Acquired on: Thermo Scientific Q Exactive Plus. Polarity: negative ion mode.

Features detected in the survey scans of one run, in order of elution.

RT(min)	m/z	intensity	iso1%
13.27	192.9288	1.4e5	-
13.27	314.2339	1.2e5	-
13.27	356.2808	1.2e5	-
13.27	333.2048	1.2e5	-
13.27	270.2077	1.2e5	-
13.28	745.1802	3.9e5	26
13.28	784.2138	2.4e5	30
13.28	538.1787	1.3e5	-
13.28	762.1922	1.2e5	-
13.29	520.2656	6.5e5	23
13.29	439.2465	5.6e5	25
13.29	559.2763	2.7e5	24
13.29	549.2892	1.6e5	36
13.29	759.5330	1.3e5	40
13.29	588.2528	1.1e5	37
13.29	905.6156	1.1e5	-
13.29	755.1832	1.1e5	-
13.29	537.2936	1.0e5	-
13.29	552.2030	9.8e4	-
13.29	577.3745	8.8e4	-
13.30	725.1573	8.5e5	23
13.30	764.1905	4.3e5	28
13.30	497.2943	2.3e5	34
13.30	742.1474	2.1e5	-
13.31	572.1311	2.3e5	28
13.32	339.2153	2.9e5	-
13.32	809.2160	2.7e5	29
13.32	315.2540	1.9e5	20
13.32	848.2525	1.4e5	31
13.33	614.1226	5.3e5	-
13.33	608.3181	5.1e5	25
13.33	579.3414	5.1e5	27
13.33	447.1613	1.7e5	-
13.33	446.2910	1.7e5	25
13.33	486.1718	1.2e5	-
13.33	587.1040	1.2e5	-
13.33	557.3199	1.0e5	23
13.33	665.1195	9.9e4	20
13.33	647.3287	9.7e4	27
13.33	676.3052	9.1e4	-
13.34	465.3221	3.0e5	32
13.34	828.2049	2.1e5	33
13.35	571.2887	5.9e5	25
13.35	789.1925	3.7e5	29
13.35	363.2153	2.9e5	20
13.35	267.1966	2.3e5	18
13.35	884.2553	9.9e4	-
13.35	806.1833	9.6e4	-
13.36	496.2679	6.8e5	25
13.36	471.3475	4.0e5	35
13.36	517.3531	3.1e5	34
13.36	539.3367	2.0e5	-
13.36	313.2384	1.5e5	-
13.37	378.2320	2.2e5	18
13.37	520.3640	1.3e5	25
13.37	615.1243	9.5e4	-
13.39	678.1351	6.0e5	22
13.39	566.3464	2.6e5	31
13.39	649.3958	1.5e5	43
13.39	483.3115	1.5e5	26
13.39	853.2319	1.2e5	32
13.39	571.1394	1.1e5	-
13.39	491.3377	1.1e5	38
13.39	729.1322	1.0e5	32
13.39	873.2557	1.3e5	-
13.39	537.3238	1.3e5	35
13.39	581.0136	1.3e5	-
13.39	583.0108	1.1e5	-
13.39	529.3015	9.4e4	-
13.40	429.2969	8.7e5	23
13.40	221.1548	2.8e5	15
13.40	411.3592	2.1e5	25
13.41	285.2072	9.6e4	-
13.42	185.9496	1.9e5	-
13.42	551.3048	1.6e5	33
13.42	326.9032	1.1e5	-
13.42	651.1164	1.1e5	-
13.43	635.1515	5.8e5	21
13.43	742.1475	4.7e5	25
13.43	674.1624	2.6e5	-
13.43	652.1420	1.8e5	-
13.43	373.0451	1.4e5	-
13.43	345.2434	1.2e5	-
13.43	173.9262	1.2e5	-
13.43	715.1286	1.1e5	-
13.44	485.1156	1.8e5	29
13.44	389.1969	1.0e5	-
13.44	645.0255	9.8e4	-
13.46	478.2937	7.9e5	28
13.46	191.0074	4.9e5	6
13.46	379.2489	4.6e5	21
13.46	621.1244	4.3e5	-
13.46	1197.2748	2.8e5	-
13.46	80.0117	1.4e5	-
13.46	793.1677	1.1e5	32
13.46	784.2137	9.2e4	38
13.47	269.2123	1.7e5	-
13.47	418.2634	1.1e5	-
13.48	247.1704	8.0e5	14
13.48	699.1642	5.5e5	-
13.48	738.1753	4.0e5	30
13.48	303.2177	2.4e5	-
13.48	716.1547	2.0e5	-
13.48	405.2647	1.6e5	24
13.50	321.2434	9.3e5	21
13.50	828.2047	6.6e5	32
13.50	293.2123	5.3e5	20
13.50	539.3358	4.0e5	-
13.50	347.2438	3.4e5	-
13.50	806.1834	3.0e5	26
13.50	469.2571	2.1e5	24
13.50	578.3462	1.6e5	36
13.50	809.2162	1.5e5	20
13.51	391.2701	2.6e5	-
13.51	435.2964	1.7e5	-
13.51	529.3015	1.6e5	-
13.51	466.2936	1.5e5	26
13.51	479.3221	1.1e5	-
13.51	605.3567	9.9e4	34
13.52	763.1987	3.8e5	-
13.52	802.2106	3.8e5	31
13.52	892.2450	3.4e5	30
13.52	870.2229	2.0e5	25
13.52	780.1902	1.7e5	-
13.53	853.2317	6.5e5	26
13.53	524.3357	2.2e5	31
13.53	469.3320	1.5e5	29
13.55	373.0450	5.0e5	27
13.55	597.1326	4.4e5	23
13.55	537.3280	2.8e5	33
13.55	477.3220	2.6e5	31
13.55	313.2384	2.4e5	-
13.55	561.3276	2.2e5	32
13.55	431.3162	1.4e5	29
13.55	636.1432	1.3e5	24
13.55	917.2477	3.3e5	32
13.55	307.1222	2.8e5	-
13.55	866.2500	2.6e5	31
13.55	827.2130	2.5e5	-
13.55	956.2428	1.7e5	41
13.55	460.3063	1.6e5	27
13.55	844.2284	1.3e5	-
13.55	934.2388	1.3e5	-
13.57	526.3514	3.3e5	28
13.57	625.3435	2.4e5	23
13.57	276.1968	1.5e5	-
13.57	503.3377	1.2e5	34
13.57	365.2307	5.0e5	21
13.57	700.1556	3.9e5	27
13.57	678.1349	1.9e5	19
13.57	541.3197	1.6e5	34
13.57	508.3559	1.3e5	-
13.57	433.2182	1.2e5	-
13.57	343.2852	9.5e4	-
13.59	981.2452	2.0e5	36
13.59	930.2664	1.9e5	32
13.59	891.2532	1.7e5	-
13.59	908.2450	1.0e5	-
13.59	817.5764	1.0e5	45
13.60	328.2493	7.7e5	19
13.60	645.0259	1.4e5	-
13.60	331.1918	1.3e5	-
13.61	725.1575	9.6e5	26
13.61	366.2649	8.8e5	23
13.61	481.2991	5.1e5	31
13.61	538.1786	4.8e5	38
13.61	764.1906	4.8e5	27
13.61	471.3477	2.7e5	34
13.61	742.1477	2.6e5	22
13.61	523.3638	2.5e5	30
13.61	405.2760	2.5e5	-
13.61	517.3535	2.1e5	33
13.61	539.3362	1.8e5	31
13.61	435.1514	1.5e5	29
13.61	359.2229	1.2e5	-
13.61	1045.2607	1.0e5	-
13.61	371.0660	8.9e4	-
13.62	419.3014	4.0e5	23
13.62	284.2232	3.0e5	20
13.62	353.2310	2.1e5	-
13.62	298.2025	1.0e5	-
13.63	234.1500	2.1e5	-
13.63	1037.2762	1.9e5	50
13.63	351.2541	1.9e5	-
13.63	709.0384	1.3e5	23
13.63	465.2857	9.2e4	-
13.65	789.1926	7.7e5	26
13.65	466.2936	6.6e5	24
13.65	828.2048	4.2e5	35
13.65	505.3016	2.7e5	26
13.65	806.1833	2.3e5	23
13.65	491.2440	2.0e5	31
13.65	522.2835	9.0e4	18
13.66	462.2989	1.4e5	24
13.67	853.2315	5.4e5	31
13.67	892.2447	3.3e5	32
13.67	870.2227	1.9e5	31
13.68	537.3277	3.8e5	27
13.68	408.2752	3.2e5	24
13.68	271.2279	2.1e5	16
